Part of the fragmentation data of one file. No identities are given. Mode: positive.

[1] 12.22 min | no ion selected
n,mass/charge,norm. int.
1,419.10,50
2,347.40,50
3,313.00,50
4,308.50,50
5,300.00,50
6,297.10,50
7,287.90,50
8,266.30,50
9,258.40,50
10,247.30,50
11,243.60,50
12,242.90,50
13,232.40,50
14,230.50,50
15,229.10,50
16,208.30,50
17,205.20,75
18,205.00,50
19,202.40,100
20,201.30,50
21,200.10,50
22,193.80,50

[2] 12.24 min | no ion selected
n,mass/charge,norm. int.
1,349.50,60
2,328.57,40
3,316.00,40
4,310.00,40
5,305.10,60
6,299.10,60
7,294.80,40
8,291.40,40
9,280.50,40
10,270.20,40
11,231.20,100
12,228.40,40
13,228.10,40
14,217.80,40
15,215.40,40
16,211.00,40
17,207.90,80
18,206.60,40
19,193.90,40
20,190.90,60
21,186.30,40
22,185.40,60

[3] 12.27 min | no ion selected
n,mass/charge,norm. int.
1,290.30,75
2,289.30,50
3,282.40,50
4,276.20,50
5,251.95,50
6,242.20,50
7,241.30,50
8,232.20,50
9,228.50,75
10,219.30,100
11,211.23,50
12,210.90,50
13,210.50,75
14,209.20,50
15,208.40,50
16,203.00,75
17,199.40,100
18,198.50,50
19,191.20,50
20,189.07,50
21,188.00,50
22,187.00,75

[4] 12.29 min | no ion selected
n,mass/charge,norm. int.
1,369.20,80
2,342.50,40
3,313.00,60
4,306.10,40
5,296.20,40
6,267.40,40
7,249.30,40
8,240.30,60
9,239.30,60
10,229.15,40
11,225.20,60
12,211.00,40
13,208.33,40
14,208.10,40
15,207.80,20
16,204.50,20
17,204.27,40
18,203.93,80
19,202.10,20
20,190.20,20
21,186.06,100
22,185.20,100

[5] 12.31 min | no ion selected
n,mass/charge,norm. int.
1,429.30,40
2,419.10,100
3,395.40,40
4,381.20,60
5,367.60,40
6,338.20,40
7,326.70,80
8,285.00,60
9,283.90,40
10,272.00,40
11,258.20,60
12,244.40,40
13,226.05,40
14,213.20,80
15,208.70,40
16,208.30,100
17,208.00,80
18,201.90,40
19,189.00,40
20,188.30,20
21,186.50,20
22,186.10,20

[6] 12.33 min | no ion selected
n,mass/charge,norm. int.
1,419.60,75
2,419.43,50
3,372.20,50
4,341.70,50
5,318.10,50
6,307.20,100
7,305.00,75
8,294.10,50
9,291.30,50
10,291.10,50
11,289.70,50
12,277.10,50
13,270.50,75
14,264.30,50
15,263.90,50
16,255.30,75
17,227.75,50
18,225.00,50
19,214.00,50
20,208.40,50
21,196.30,50
22,195.40,50

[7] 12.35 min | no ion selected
n,mass/charge,norm. int.
1,395.50,29
2,322.30,29
3,313.30,29
4,312.10,57
5,308.00,29
6,305.20,29
7,292.40,29
8,280.04,57
9,258.20,43
10,252.90,29
11,243.80,29
12,227.90,29
13,213.30,43
14,210.80,14
15,207.80,100
16,205.90,29
17,204.50,29
18,202.35,14
19,197.30,29
20,196.20,14
21,188.00,14
22,185.20,14

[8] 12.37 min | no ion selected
n,mass/charge,norm. int.
1,365.50,75
2,334.90,75
3,297.17,50
4,296.70,75
5,283.20,50
6,281.30,75
7,274.00,50
8,272.00,100
9,270.90,50
10,252.40,100
11,235.40,50
12,235.10,50
13,231.20,75
14,231.00,75
15,229.50,75
16,227.40,100
17,211.20,50
18,210.70,50
19,209.30,50
20,208.40,75
21,200.43,50
22,186.40,50

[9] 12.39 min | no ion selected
n,mass/charge,norm. int.
1,419.40,50
2,345.20,50
3,344.40,100
4,325.00,50
5,318.20,50
6,312.50,50
7,304.40,50
8,280.30,50
9,278.60,50
10,274.40,50
11,274.20,50
12,228.90,75
13,228.00,75
14,227.20,50
15,225.00,100
16,209.15,50
17,197.30,25
18,195.50,25
19,195.10,25
20,194.40,50
21,194.00,50
22,191.30,25

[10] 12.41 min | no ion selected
n,mass/charge,norm. int.
1,341.90,60
2,311.90,40
3,288.20,40
4,267.00,60
5,256.30,60
6,251.80,40
7,246.20,60
8,232.10,40
9,228.50,60
10,213.50,40
11,213.30,80
12,208.23,40
13,204.20,40
14,203.00,40
15,202.20,100
16,196.00,20
17,193.10,20
18,191.40,20
19,189.10,20
20,188.80,20
21,188.40,40
22,187.20,20

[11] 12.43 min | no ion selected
n,mass/charge,norm. int.
1,417.20,25
2,360.00,25
3,337.00,25
4,336.10,25
5,305.30,38
6,299.10,25
7,297.30,25
8,288.40,25
9,275.00,25
10,262.50,38
11,257.20,25
12,252.50,25
13,238.10,25
14,227.90,25
15,214.40,25
16,214.00,25
17,213.30,38
18,195.00,12
19,193.80,12
20,193.30,12
21,186.10,100
22,185.00,12

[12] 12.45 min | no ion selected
n,mass/charge,norm. int.
1,348.00,67
2,345.60,67
3,314.60,67
4,292.40,67
5,272.40,67
6,266.10,67
7,256.80,67
8,254.80,67
9,253.10,67
10,236.90,67
11,230.20,67
12,227.10,100
13,226.40,67
14,225.50,67
15,208.30,100
16,207.80,67
17,202.40,67
18,202.10,100
19,198.20,67
20,196.90,100
21,187.50,67
22,185.30,67

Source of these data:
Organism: Homo sapiens
Acquired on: ABI Sciex 5500 QTrap
Sample: dose: 500 nM; medium: RPMI-1640 with 10% dialyzed FBS; material: breast cancer cells; method: HILIC, ZIC-HILIC, triple-quadrupole precursor ion scan m/z 85; treatment: TVB-2640; strain: BT-474; time: 24 h
Study: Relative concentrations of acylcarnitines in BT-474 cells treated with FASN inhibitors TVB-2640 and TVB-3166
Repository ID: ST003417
